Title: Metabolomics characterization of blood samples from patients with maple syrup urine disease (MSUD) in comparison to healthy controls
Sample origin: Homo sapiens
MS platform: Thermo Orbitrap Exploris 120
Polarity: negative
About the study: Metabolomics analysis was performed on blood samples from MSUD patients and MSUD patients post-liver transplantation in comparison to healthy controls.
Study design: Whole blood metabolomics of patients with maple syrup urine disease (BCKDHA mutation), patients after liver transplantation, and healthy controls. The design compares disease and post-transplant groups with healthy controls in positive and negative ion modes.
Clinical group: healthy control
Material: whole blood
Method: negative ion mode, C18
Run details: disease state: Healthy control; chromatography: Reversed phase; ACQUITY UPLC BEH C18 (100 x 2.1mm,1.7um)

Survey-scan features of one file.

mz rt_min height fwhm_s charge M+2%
548.2327 1.99 9.6e4 4 - -
167.1441 1.99 9.0e4 5 - -
570.3416 1.99 8.7e4 2 - -
286.8343 1.99 6.8e4 11 - -
309.1345 2.00 2.1e5 3 - -
277.1445 2.00 1.9e5 2 - -
249.1496 2.00 1.6e5 6 - -
258.8643 2.00 1.4e5 14 - -
538.9487 2.00 7.9e4 12 - -
195.1391 2.00 7.5e4 9 - -
343.1762 2.00 6.5e4 3 - -
435.1481 2.00 6.0e4 8 - -
156.9447 2.00 2.0e5 27 - -
275.0575 2.00 9.2e4 9 - -
193.1234 2.00 6.1e4 11 - -
290.0695 2.00 5.5e4 6 - -
525.1796 2.00 5.2e4 1 - -
534.9846 2.00 1.7e5 2 - -
262.0957 2.00 1.3e5 3 - -
327.1814 2.00 7.7e4 11 - -
379.2298 2.00 6.6e4 5 - -
160.9431 2.00 5.6e4 11 - -
741.0938 2.00 5.1e4 2 - -
489.2135 2.01 9.7e4 5 - -
251.1653 2.01 9.5e4 2 - -
506.9897 2.01 7.3e4 3 - -
338.2415 2.01 6.8e4 6 - -
251.9930 2.01 6.4e4 16 - -
310.2105 2.01 1.3e5 6 - -
183.1390 2.01 8.4e4 5 - -
202.9497 2.01 6.7e4 5 - -
580.3259 2.01 5.3e4 1 - -
594.3415 2.02 1.6e5 3 1 -
525.1988 2.02 7.1e4 2 - -
492.2734 2.02 3.6e5 8 1 -
337.2386 2.02 3.1e5 6 - -
207.1390 2.02 1.7e5 3 - -
257.1759 2.02 1.7e5 2 - -
351.1198 2.02 1.0e5 2 - -
325.1195 2.02 9.8e4 2 - -
318.9048 2.02 8.0e4 4 - -
144.9406 2.02 5.7e4 4 - -
171.1391 2.03 3.8e5 5 1 -
339.2540 2.03 3.7e5 7 - -
194.0823 2.03 3.0e5 2 - -
532.2683 2.03 2.9e5 8 1 -
251.1323 2.03 2.5e5 2 - -
428.8738 2.03 2.2e5 2 - -
255.1966 2.03 2.0e5 9 - -
99.9258 2.03 1.7e5 22 - -
132.9485 2.03 1.2e5 13 - -
295.1374 2.03 1.2e5 6 - -
471.1961 2.03 1.1e5 2 - -
361.2384 2.03 1.0e5 6 - -
239.1653 2.03 1.0e5 7 - -
538.2787 2.03 8.9e4 6 - -
432.8678 2.03 8.7e4 3 - -
132.9234 2.03 7.4e4 20 - -
476.2420 2.03 7.2e4 7 - -
540.2733 2.03 7.0e4 7 - -
68.0016 2.03 6.1e4 3 - -
401.2542 2.03 6.0e4 4 - -
469.2807 2.03 5.5e4 6 - -
291.1966 2.03 5.2e4 5 - -
431.1841 2.03 7.5e5 2 1 -
448.1744 2.03 4.2e5 3 - -
517.1302 2.03 3.5e5 2 1 -
430.8708 2.03 1.8e5 3 - -
426.8767 2.03 1.4e5 2 - -
159.9425 2.03 1.0e5 16 - -
237.1496 2.03 9.0e4 5 - -
488.8950 2.03 8.7e4 3 - -
413.1638 2.03 7.7e4 3 - -
263.1652 2.03 6.2e4 6 - -
243.9167 2.03 5.6e4 6 - -
215.9218 2.04 3.5e5 13 - -
116.9209 2.04 1.6e5 22 - -
198.9043 2.04 1.1e5 6 - -
421.1554 2.04 1.0e5 4 - -
557.1293 2.04 8.5e4 2 - -
490.8920 2.04 6.2e4 4 - -
337.1329 2.04 5.5e4 3 - -
283.1374 2.04 1.4e5 4 - -
560.2995 2.04 1.3e5 7 1 -
371.1531 2.05 3.8e5 2 1 -
102.9320 2.05 3.7e5 24 - -
314.2381 2.05 2.9e5 2 1 98
513.1224 2.05 2.0e5 4 1 -
490.2577 2.05 1.2e5 4 - -
415.1601 2.05 7.6e4 2 - -
339.2159 2.05 6.6e4 6 - -
305.2124 2.05 6.1e4 6 - -
67.8072 2.05 5.1e4 2 - -
98.9392 2.05 6.0e5 3 - -
359.2419 2.05 5.9e5 3 1 -
358.2454 2.05 3.0e5 2 - -
315.2541 2.05 2.7e5 3 - -
413.1970 2.05 2.0e5 4 1 -
185.9112 2.05 1.6e5 13 - -
114.9493 2.05 1.5e5 19 - -
150.0263 2.05 7.5e4 14 - -
325.2385 2.05 7.2e4 14 - -
302.9633 2.05 6.1e4 16 - -
453.1392 2.05 5.1e4 2 - -
583.2564 2.05 2.0e5 2 1 -
225.1496 2.05 1.8e5 4 - -
514.2584 2.05 7.4e4 6 - -
592.3257 2.05 5.5e4 6 - -
313.0786 2.06 6.6e5 2 - -
293.1395 2.06 2.7e5 4 1 -
314.0776 2.06 1.3e5 3 - -
91.0220 2.06 1.2e5 3 - -
121.0314 2.06 7.1e4 30 - -
476.1925 2.06 5.1e4 5 - -
80.9168 2.06 7.5e5 5 - -
460.2060 2.06 2.5e5 5 - -
475.2244 2.06 2.1e5 4 - -
307.2279 2.06 1.0e5 5 - -
317.2123 2.07 6.2e5 4 1 -
339.2349 2.07 1.8e5 4 - -
160.9390 2.07 1.5e5 4 - -
747.5658 2.07 7.1e4 12 - -
395.1531 2.07 5.4e4 2 - -
89.0244 2.07 6.0e5 7 - -
190.8593 2.07 4.9e5 12 - -
857.5184 2.07 1.5e5 17 1 -
542.2890 2.07 1.4e5 5 1 -
173.8824 2.07 7.3e4 15 - -
220.8730 2.07 5.1e4 9 - -
245.8948 2.08 5.8e5 14 - -
192.8563 2.08 3.2e5 11 - -
401.3022 2.08 2.6e5 2 1 -
219.8753 2.08 2.3e5 14 - -
463.1662 2.08 2.1e5 2 - -
327.1637 2.08 1.3e5 4 - -
267.1966 2.08 1.2e5 7 - -
100.9358 2.08 8.6e4 5 - -
146.8634 2.08 6.4e4 15 - -
211.9292 2.08 6.1e4 6 - -
431.3166 2.08 5.2e4 4 - -
397.0783 2.08 3.1e5 4 1 -
382.1306 2.08 1.8e5 4 - -
449.1742 2.08 1.3e5 5 - -
677.1623 2.08 1.2e5 3 - -
197.1547 2.08 8.8e4 5 - -
449.1503 2.08 7.8e4 2 - -
226.1278 2.08 6.1e4 22 - -
465.1626 2.08 5.9e4 2 - -
494.2890 2.09 5.6e5 4 1 -
363.2538 2.09 2.7e5 5 1 -
365.0731 2.09 1.3e5 3 - -
596.3572 2.09 1.0e5 3 - -
363.2349 2.09 1.0e5 6 - -
118.0365 2.09 9.9e4 24 - -
144.8664 2.09 9.0e4 12 - -
176.0591 2.09 5.6e4 9 - -
373.2588 2.09 5.3e4 5 - -
98.9391 2.09 5.4e5 1 - -
295.1586 2.09 1.7e5 2 - -
103.0245 2.09 1.6e5 32 - -
762.5848 2.09 1.3e5 12 - -
343.2277 2.09 1.2e5 6 - -
218.8759 2.09 9.7e4 15 - -
487.1575 2.09 8.3e4 4 - -
645.1571 2.09 8.0e4 2 - -
327.2543 2.09 7.9e4 7 - -
451.0865 2.09 6.0e4 4 - -
455.1527 2.09 5.4e4 2 - -
116.9285 2.10 7.0e5 6 - -
516.2734 2.10 4.4e5 6 1 -
608.2065 2.10 1.0e5 4 - -
429.3012 2.10 9.8e4 3 - -
350.1255 2.10 9.0e4 2 - -
307.1586 2.10 8.1e4 3 - -
576.2013 2.10 6.3e4 2 - -
678.1632 2.10 5.7e4 2 - -
479.3378 2.10 5.1e4 3 - -
185.1547 2.10 1.3e5 5 - -
365.1405 2.10 7.9e4 3 - -
505.2124 2.10 5.7e4 3 - -
240.9249 2.10 5.5e4 10 - -
218.0310 2.10 3.0e5 28 - -
233.1547 2.10 2.4e5 3 - -
309.1531 2.10 1.9e5 5 - -
262.0381 2.10 1.5e5 26 - -
611.0370 2.10 1.3e5 2 - -
237.9503 2.10 5.4e4 11 - -
383.1340 2.10 5.3e4 2 - -
243.1966 2.11 4.0e5 3 1 -
285.2436 2.11 1.7e5 6 - -
165.0384 2.11 8.9e4 19 - -
299.1600 2.11 8.0e4 3 - -
736.4924 2.11 7.3e4 14 - -
312.8229 2.11 5.7e4 9 - -
100.9318 2.11 5.5e4 2 - -
82.0285 2.11 5.4e4 9 - -
277.1845 2.12 2.8e5 6 - -
219.0273 2.12 2.6e5 25 - -
217.0347 2.12 1.6e5 24 - -
189.8614 2.12 6.5e4 11 - -
